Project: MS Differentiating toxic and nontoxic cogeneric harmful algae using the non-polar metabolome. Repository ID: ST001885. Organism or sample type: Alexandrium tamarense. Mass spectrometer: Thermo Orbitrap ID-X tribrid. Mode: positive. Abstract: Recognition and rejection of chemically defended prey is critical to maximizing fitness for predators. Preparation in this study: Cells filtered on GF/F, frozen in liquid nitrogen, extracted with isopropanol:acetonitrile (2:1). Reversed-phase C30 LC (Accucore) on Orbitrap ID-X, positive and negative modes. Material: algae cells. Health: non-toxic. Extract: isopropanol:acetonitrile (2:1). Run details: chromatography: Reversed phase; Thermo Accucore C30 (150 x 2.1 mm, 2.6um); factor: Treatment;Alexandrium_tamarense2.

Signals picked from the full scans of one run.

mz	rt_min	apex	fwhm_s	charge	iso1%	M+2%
787.693	3.42	9.7e5	7	1	72	17
746.536	3.42	8.0e5	10	-	-	-
629.476	3.42	6.1e5	9	1	44	-
616.461	3.43	2.1e6	4	1	42	-
576.483	3.45	7.8e5	4	1	36	-
628.551	3.45	7.7e5	4	1	45	-
670.504	3.45	6.8e5	4	1	45	-
780.620	3.46	2.1e6	4	1	54	12
1256.736	3.46	1.2e6	6	1	61	26
871.533	3.46	8.6e5	3	1	41	-
642.473	3.46	7.5e5	5	1	48	-
889.511	3.46	6.7e5	3	1	59	-
824.604	3.47	4.9e6	4	1	58	16
866.578	3.47	4.7e6	4	1	65	21
631.433	3.47	3.2e6	3	1	39	6
603.460	3.47	6.8e5	4	1	34	-
1005.860	3.47	6.3e5	3	1	76	-
853.579	3.47	2.0e6	4	-	-	-
760.573	3.47	1.2e6	3	1	52	-
581.478	3.47	1.2e6	5	1	37	-
698.557	3.47	1.1e6	4	1	41	-
591.441	3.47	9.5e5	3	1	36	-
842.578	3.47	8.6e5	3	1	57	-
333.242	3.47	8.2e5	3	-	-	-
938.708	3.47	6.0e5	5	1	54	-
638.478	3.48	4.9e6	4	1	47	10
690.531	3.48	4.3e6	5	1	46	11
655.433	3.48	2.4e6	4	1	46	12
609.451	3.48	2.3e6	4	1	44	-
837.584	3.48	2.2e6	6	1	52	9
598.504	3.48	1.5e6	5	1	45	-
744.520	3.48	1.4e6	4	1	50	-
876.656	3.48	7.4e5	4	1	52	33
620.489	3.48	7.3e5	4	1	37	-
633.451	3.49	2.4e6	4	1	56	-
718.562	3.49	1.3e6	7	1	51	15
605.477	3.49	1.2e6	6	1	45	-
615.441	3.49	1.1e6	3	1	60	-
359.258	3.49	6.8e5	4	-	-	-
572.467	3.50	3.9e6	4	1	37	9
1585.067	3.50	2.3e6	4	1	99	52
646.505	3.50	1.3e6	5	-	-	-
662.478	3.50	7.4e5	4	1	41	-
789.479	3.51	2.5e6	6	1	46	-
1551.014	3.51	1.7e6	4	1	92	66
812.554	3.51	1.5e6	7	1	39	14
600.499	3.51	1.4e6	3	1	31	-
1568.041	3.51	1.3e6	4	1	67	43
1416.968	3.51	1.1e6	4	1	83	50
647.508	3.51	9.7e5	3	-	-	-
672.520	3.51	6.4e5	4	1	51	-
766.547	3.52	3.7e6	4	1	38	13
716.546	3.52	1.6e6	4	1	44	-
835.568	3.52	1.0e6	7	1	56	-
792.562	3.53	2.5e6	4	1	56	12
674.536	3.53	1.3e6	6	1	64	-
744.578	3.53	7.3e5	3	1	59	-
461.363	3.53	6.2e5	6	-	-	-
622.504	3.54	4.7e6	4	1	34	9
813.607	3.54	8.6e5	8	-	-	-
930.615	3.55	1.9e6	4	1	51	-
667.562	3.55	6.7e5	4	-	-	-
736.593	3.57	2.0e6	4	-	-	-
842.578	3.57	1.5e6	4	1	47	-
872.625	3.57	7.5e5	4	-	-	-
686.557	3.57	6.3e5	2	-	-	-
576.462	3.58	1.4e6	3	1	43	-
821.270	3.58	9.8e5	4	-	-	-
808.050	3.58	9.0e5	4	-	-	-
770.593	3.58	8.1e5	4	1	66	-
762.528	3.58	2.1e6	4	1	30	-
173.448	3.58	1.6e6	5	-	-	-
956.631	3.58	1.5e6	3	-	-	-
812.604	3.58	1.1e6	9	-	-	-
1099.639	3.58	6.8e5	5	1	62	-
822.285	3.58	5.9e5	3	-	-	-
173.449	3.59	1.3e6	8	-	-	-
614.478	3.59	1.2e6	5	-	-	-
615.481	3.59	9.6e5	3	-	-	-
672.520	3.59	6.3e5	4	-	-	-
423.431	3.59	5.9e5	11	-	-	-
900.560	3.60	4.6e6	4	1	56	19
750.528	3.60	9.1e5	4	-	-	-
591.441	3.60	9.1e5	5	1	53	-
1361.009	3.60	7.2e5	3	1	105	-
609.451	3.61	1.7e6	4	1	44	-
335.258	3.61	1.1e6	4	-	-	-
1239.877	3.61	7.9e5	2	1	74	-
840.635	3.62	4.6e6	4	1	59	14
654.509	3.62	4.1e6	3	1	38	-
631.433	3.62	3.8e6	4	1	46	-
849.584	3.62	6.9e5	6	-	-	-
553.390	3.63	2.3e6	3	1	34	-
747.502	3.63	2.0e6	4	1	45	-
774.550	3.64	2.0e6	3	1	58	13
1495.085	3.64	1.4e6	3	1	81	50
889.576	3.64	1.1e6	6	1	50	-
700.551	3.64	1.1e6	12	-	-	-
939.512	3.64	9.9e5	4	1	72	-
618.513	3.65	5.0e6	4	1	36	-
632.528	3.65	2.7e6	4	1	38	-
604.461	3.65	1.7e6	4	1	43	-
748.549	3.65	1.4e6	5	1	60	-
698.536	3.65	6.2e5	5	-	-	-
966.682	3.66	3.0e6	4	1	67	25
698.499	3.66	1.7e6	4	1	63	13
768.578	3.66	1.3e6	3	1	41	-
674.536	3.66	1.2e6	9	-	-	-
726.531	3.66	9.2e5	3	1	69	-
758.614	3.66	7.3e5	4	-	-	-
635.467	3.67	2.8e6	4	1	54	10
569.385	3.67	2.5e6	4	1	32	-
1291.909	3.67	1.2e6	3	1	95	47
648.522	3.67	1.2e6	5	1	53	-
786.625	3.67	1.1e6	4	1	51	20
1203.844	3.67	1.1e6	3	1	83	37
333.242	3.67	9.5e5	4	1	29	-
547.403	3.67	7.6e5	2	1	38	-
702.567	3.67	6.4e5	7	-	-	-
886.571	3.67	6.3e5	3	1	38	-
634.508	3.68	3.3e6	3	1	35	12
617.457	3.68	1.0e6	3	1	50	-
1199.892	3.68	6.7e5	3	-	-	-
673.423	3.68	6.3e5	4	1	56	-
940.687	3.69	1.7e6	6	1	58	19
616.494	3.69	1.1e6	4	1	33	-
692.525	3.69	9.7e5	4	1	70	-
411.431	3.69	7.1e5	4	-	-	-
1315.909	3.70	1.7e6	4	1	89	60
641.457	3.70	1.5e6	3	1	56	13
692.567	3.70	1.5e6	4	1	43	-
1227.844	3.70	1.0e6	3	1	61	-
1223.892	3.70	8.2e5	2	-	-	-
620.489	3.70	7.9e5	12	1	28	-
679.491	3.70	6.8e5	10	1	58	-
659.467	3.70	3.1e6	4	1	45	12
391.284	3.70	1.7e6	11	-	-	-
956.631	3.70	1.6e6	4	1	53	19
669.449	3.70	9.7e5	4	1	64	-
749.437	3.70	6.8e5	4	-	-	-
1339.909	3.71	2.9e6	4	1	89	36
924.692	3.71	2.5e6	8	1	51	19
703.505	3.71	2.5e6	4	1	37	-
858.645	3.71	1.6e6	8	1	44	-
697.423	3.71	1.5e6	4	1	50	-
385.274	3.71	1.1e6	3	1	23	-
478.389	3.71	1.1e6	7	1	23	-
331.227	3.71	9.9e5	5	-	-	-
914.620	3.71	9.7e5	6	1	48	99
688.491	3.71	9.6e5	3	1	34	-
818.578	3.71	7.5e5	3	1	48	-
1149.654	3.73	1.5e6	4	1	69	30
821.589	3.74	1.6e6	4	-	-	-
812.544	3.74	1.5e6	4	1	52	-
436.342	3.74	9.1e5	11	-	-	-
798.588	3.75	3.5e6	7	1	61	-
717.526	3.75	2.2e6	4	1	38	-
766.547	3.75	1.7e6	5	1	51	-
771.502	3.75	7.6e5	4	1	48	-
649.552	3.75	6.6e5	5	-	-	-
797.518	3.75	6.1e5	3	1	69	-
1044.668	3.76	2.7e6	5	1	62	25
792.563	3.76	1.5e6	6	1	58	17
625.444	3.76	1.0e6	10	-	-	-
1049.623	3.76	6.2e5	3	1	63	-
1243.909	3.78	2.1e6	2	1	86	44
627.460	3.78	1.3e6	4	-	-	-
650.536	3.78	1.1e6	4	1	34	-
937.586	3.78	9.3e5	3	1	46	-
838.619	3.78	9.2e5	4	1	54	-
636.520	3.78	8.5e5	4	1	48	-
649.423	3.78	6.1e5	2	-	-	-
655.505	3.78	6.1e5	2	1	41	-
611.467	3.79	3.9e6	3	1	48	9
712.572	3.79	1.8e6	3	1	30	-
593.457	3.79	1.7e6	3	1	31	-
349.237	3.79	1.1e6	4	-	-	-
842.651	3.79	1.0e6	4	1	40	-
335.258	3.79	8.5e5	4	-	-	-
834.564	3.79	8.3e5	3	1	37	37
623.508	3.79	7.1e5	3	-	-	-
1075.639	3.79	6.8e5	2	-	-	-
1433.046	3.80	1.8e6	2	-	-	-
881.610	3.80	1.6e6	3	1	54	-
640.494	3.80	1.1e6	4	-	-	-
1435.053	3.80	9.1e5	2	-	-	-
576.462	3.81	5.0e6	4	1	47	-
807.083	3.83	1.9e6	6	-	-	-
794.202	3.83	1.9e6	5	-	-	-
808.098	3.83	9.6e5	5	-	-	-
549.488	3.83	7.2e5	2	-	-	-
738.528	3.84	2.4e6	7	1	53	-
1622.181	3.84	2.1e6	3	1	89	65
1501.172	3.84	1.5e6	3	-	-	-
795.192	3.84	1.0e6	4	-	-	-
200.276	3.84	7.2e5	6	-	-	-
200.277	3.84	6.0e5	4	-	-	-
1609.184	3.85	2.1e6	5	1	86	78
603.481	3.85	1.1e6	6	-	-	-
1850.620	3.85	7.5e5	4	-	-	-
